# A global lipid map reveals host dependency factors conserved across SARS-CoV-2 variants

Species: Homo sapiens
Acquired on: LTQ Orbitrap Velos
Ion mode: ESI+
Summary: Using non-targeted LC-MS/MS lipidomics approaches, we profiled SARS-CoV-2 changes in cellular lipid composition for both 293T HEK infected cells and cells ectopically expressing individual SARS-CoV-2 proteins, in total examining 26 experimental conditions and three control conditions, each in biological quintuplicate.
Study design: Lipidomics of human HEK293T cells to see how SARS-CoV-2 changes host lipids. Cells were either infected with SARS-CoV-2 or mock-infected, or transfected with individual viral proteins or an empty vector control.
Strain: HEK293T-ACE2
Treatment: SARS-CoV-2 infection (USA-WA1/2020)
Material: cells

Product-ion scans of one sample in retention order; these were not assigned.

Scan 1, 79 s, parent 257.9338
203.986 23
257.933 100

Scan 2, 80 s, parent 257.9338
170.905 5
195.031 5
196.098 7
198.164 21
200.109 21
211.248 8
214.183 3
215.014 13
216.082 10
217.262 6
241.067 100

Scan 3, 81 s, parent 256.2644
102.134 12
116.158 48
129.091 16
141.100 25
144.071 19
184.040 8
186.128 4
195.128 17
196.021 68
197.093 83
210.193 28
213.936 17
215.059 18
215.870 16
220.151 30
238.251 100
239.281 51

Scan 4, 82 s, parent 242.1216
123.898 11
130.091 5
142.089 37
146.170 7
157.090 100
171.187 17
181.024 8
186.173 24
196.142 49
197.927 45
206.090 31
207.261 20
225.253 36

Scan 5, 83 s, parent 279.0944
153.018 2
251.851 2
260.117 3
260.294 3
276.338 3
279.094 100

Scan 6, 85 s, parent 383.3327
101.136 4
125.091 4
141.102 4
151.197 3
157.069 10
163.103 42
165.082 4
170.184 5
173.074 3
189.180 6
199.108 5
212.827 6
229.167 4
239.104 8
247.013 100
247.939 13
257.122 12
258.015 6
261.171 5
264.058 3
269.821 3
287.349 4
289.098 12
290.192 9
291.098 7
322.950 48
323.895 8
325.087 34
325.954 10
327.136 48
330.888 3
337.103 5
339.907 3
348.280 14
365.202 52
366.359 13

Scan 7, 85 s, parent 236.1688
104.064 100
118.082 8
124.077 2
159.064 9
171.143 14
193.940 6
194.806 5
208.237 3
218.093 20
219.055 6

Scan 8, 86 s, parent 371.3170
101.027 2
111.060 6
128.964 36
147.015 17
158.999 18
241.129 19
259.124 100
276.989 5
283.194 3
286.974 4
299.263 2
309.327 5
311.045 5
313.145 5
329.398 2
330.353 2
353.211 17

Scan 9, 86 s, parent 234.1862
120.155 9
136.044 5
161.992 16
174.037 28
176.099 26
190.037 14
192.125 4
192.992 100
194.171 28
198.041 5
217.016 12

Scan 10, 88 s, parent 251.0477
95.101 13
109.149 30
111.116 17
115.048 19
117.134 67
118.110 16
121.120 42
123.071 12
135.170 17
137.102 8
141.128 12
155.031 12
163.193 5
169.170 4
191.163 20
192.890 26
195.214 77
205.175 73
206.004 11
209.087 52
210.002 7
215.066 30
219.096 17
223.277 24
233.153 100
234.065 11

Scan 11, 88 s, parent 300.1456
81.046 10
97.040 4
100.064 3
123.926 12
128.062 7
149.122 3
158.939 2
169.108 4
199.237 11
200.159 10
209.155 10
210.015 4
212.152 9
213.268 14
214.250 8
240.051 19
241.084 28
242.128 4
255.252 4
255.977 8
259.042 6
263.162 6
264.274 5
283.216 100

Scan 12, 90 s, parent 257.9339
128.130 22
143.908 28
156.949 22
158.036 24
174.010 23
199.770 23
205.766 23
257.934 100

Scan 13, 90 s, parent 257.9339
100.968 5
104.100 47
123.138 5
132.941 9
142.161 10
143.136 3
149.162 11
172.860 8
181.833 13
183.063 8
186.088 29
190.038 7
197.965 100
202.170 26
211.156 5
213.188 11
228.166 3
229.251 11
240.214 31
241.227 72

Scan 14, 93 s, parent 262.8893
104.992 13
141.004 9
142.018 5
164.931 12
174.906 5
220.033 5
262.889 100

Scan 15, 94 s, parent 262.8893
105.115 11
121.123 11
124.135 5
132.173 23
133.050 6
144.157 4
165.108 8
199.254 5
203.253 19
205.248 6
207.160 10
217.143 9
219.265 21
221.169 7
227.218 26
244.105 12
245.220 100

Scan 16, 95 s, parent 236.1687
86.102 5
104.127 100
132.019 3
137.100 3
142.127 3
157.037 2
159.154 13
168.140 3
171.116 19
177.015 6
178.019 3
194.124 6
194.985 27
218.144 17
219.188 12

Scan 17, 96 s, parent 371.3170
89.022 2
110.985 9
128.950 39
133.069 2
145.063 3
147.069 37
158.967 20
220.093 3
239.815 4
241.114 18
245.208 4
258.184 5
259.135 100
265.288 11
268.104 5
276.874 3
279.309 2
283.138 3
287.035 5
301.234 2
309.258 10
311.377 6
311.994 6
313.026 8
329.709 3
336.163 3
353.181 11

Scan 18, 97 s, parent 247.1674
90.894 5
100.849 6
104.994 6
116.942 6
124.088 100
131.927 5
247.170 15

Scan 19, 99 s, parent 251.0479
119.074 12
131.088 3
163.171 5
167.137 8
174.922 6
177.195 3
189.230 10
193.119 10
195.188 25
208.140 18
209.956 13
210.960 3
213.266 5
215.207 14
223.116 14
233.174 100

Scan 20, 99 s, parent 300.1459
108.020 4
123.981 3
134.014 4
138.159 10
197.109 5
199.043 3
205.031 5
205.909 3
225.099 15
228.169 4
239.181 5
241.230 10
242.136 6
255.304 5
259.062 7
265.253 7
269.279 12
270.983 6
272.115 3
280.282 8
281.092 4
282.325 45
283.307 100

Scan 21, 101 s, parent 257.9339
91.916 36
117.852 33
140.963 32
142.010 30
151.957 29
171.213 32
197.251 35
248.993 35
252.019 31
257.934 100

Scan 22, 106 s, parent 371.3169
101.068 3
111.073 5
128.976 43
147.004 38
158.993 33
175.132 5
210.932 2
224.211 2
227.151 2
236.023 4
241.242 39
256.929 2
257.736 12
259.242 100
265.318 11
277.062 3
277.886 2
281.326 2
283.268 10
289.256 2
297.069 2
309.268 14
311.013 11
313.220 7
315.351 3
317.126 4
325.251 3
327.202 4
329.155 4
351.725 4
353.107 46
353.814 5
355.103 5

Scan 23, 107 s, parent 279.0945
91.003 3
95.915 3
180.022 3
279.094 100

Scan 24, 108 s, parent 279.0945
81.063 4
110.991 8
123.055 8
137.074 5
138.946 17
146.963 13
148.031 6
149.059 22
151.016 5
152.101 3
159.152 3
164.994 43
167.026 17
173.077 5
179.226 5
180.996 30
184.956 12
205.054 46
209.264 4
219.196 5
238.253 2
242.255 5
243.264 49
244.172 8
251.286 16
261.111 100
262.046 10

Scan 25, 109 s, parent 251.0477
117.040 16
135.118 5
137.132 4
145.112 2
153.151 9
155.007 15
156.906 8
169.061 7
187.175 5
191.065 7
192.157 9
193.074 3
195.200 6
207.130 5
209.993 17
215.073 22
223.044 5
232.184 4
233.240 100
236.266 12

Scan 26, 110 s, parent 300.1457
89.063 2
95.055 13
111.129 21
128.164 8
133.161 10
159.043 25
164.898 5
168.182 4
183.125 14
205.986 6
214.981 2
241.305 14
242.012 4
247.260 12
254.120 61
255.150 28
258.081 22
271.125 10
272.219 16
282.330 73
283.218 100

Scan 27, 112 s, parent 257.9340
104.014 50
141.133 49
152.180 48
162.198 50
170.037 57
222.028 52
228.853 55
243.080 53
257.934 100

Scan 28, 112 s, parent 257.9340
140.994 16
142.141 17
198.854 6
199.973 42
203.174 12
205.250 14
214.217 12
216.124 7
220.100 16
223.154 15
230.206 14
231.182 45
240.277 52
241.158 100

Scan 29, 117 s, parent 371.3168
82.899 4
101.097 4
111.096 6
129.029 64
147.053 31
158.966 27
169.210 3
177.151 6
208.987 2
223.215 5
241.302 32
253.131 6
257.068 4
259.216 100
283.252 14
311.112 8
312.987 17
315.070 11
329.174 3
329.902 3
353.335 11

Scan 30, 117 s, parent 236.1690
104.093 100
119.131 7
159.100 10
178.068 3
194.078 4
195.130 12
208.205 3
217.978 25
219.220 3

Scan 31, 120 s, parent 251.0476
80.975 2
95.014 9
97.046 5
109.124 13
117.109 5
121.133 5
125.137 17
128.949 6
132.845 8
134.984 5
138.970 4
154.875 3
158.073 4
163.192 2
165.050 6
167.042 3
173.109 5
175.056 15
187.148 6
191.133 7
193.007 30
195.181 17
205.170 6
208.962 4
209.988 15
215.213 40
224.247 12
232.107 11
233.096 100
234.204 13

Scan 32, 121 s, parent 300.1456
109.020 3
110.999 2
135.086 5
151.026 5
159.011 5
163.976 7
164.964 9
168.191 4
187.196 3
211.839 4
222.238 5
225.189 3
228.003 14
237.039 2
238.115 8
239.924 25
241.083 14
244.100 9
259.065 9
268.228 5
272.203 2
282.308 35
283.201 100
283.822 5

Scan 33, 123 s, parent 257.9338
131.118 26
143.163 9
173.179 71
177.174 47
187.204 27
195.170 34
198.069 98
201.895 100
205.101 47
212.185 24
216.185 38
217.054 56
222.229 69
226.176 62
239.083 59
240.196 88
241.201 31

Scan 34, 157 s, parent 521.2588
502.309 3
503.350 55
504.336 100
511.738 2
512.534 27

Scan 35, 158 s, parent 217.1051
128.014 1
217.105 100

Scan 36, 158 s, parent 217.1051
85.007 67
111.098 14
112.111 16
113.043 9
127.135 7
127.997 100
129.039 55
154.015 71
158.882 4
183.855 13
184.924 2

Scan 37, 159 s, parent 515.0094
104.993 31
186.996 100
269.000 53

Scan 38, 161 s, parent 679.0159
104.992 8
186.996 39
269.000 100

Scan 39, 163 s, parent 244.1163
80.908 3
98.050 8
110.052 7
128.050 9
130.055 6
140.977 6
142.063 14
143.146 100
147.049 54
155.043 4
157.028 6
162.037 11
166.921 6
168.173 3
169.001 3
184.128 4
186.060 34
199.157 10
201.029 12
207.256 3
209.219 4
210.981 3
212.134 18
217.138 8
226.151 36
227.180 16

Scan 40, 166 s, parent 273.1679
109.089 7
128.013 46
146.146 14
149.163 13
155.141 10
165.088 12
167.132 66
171.204 13
173.149 22
184.040 98
185.062 100
187.082 9
188.116 6
189.003 7
191.161 14
195.115 6
199.244 7
200.972 16
204.131 21
207.235 14
210.235 7
211.231 23
213.155 8
217.203 6
223.110 14
226.254 6
227.182 38
228.094 22
229.184 23
236.089 6
237.156 12
241.184 23
253.088 6
254.242 44
255.148 69
256.311 14
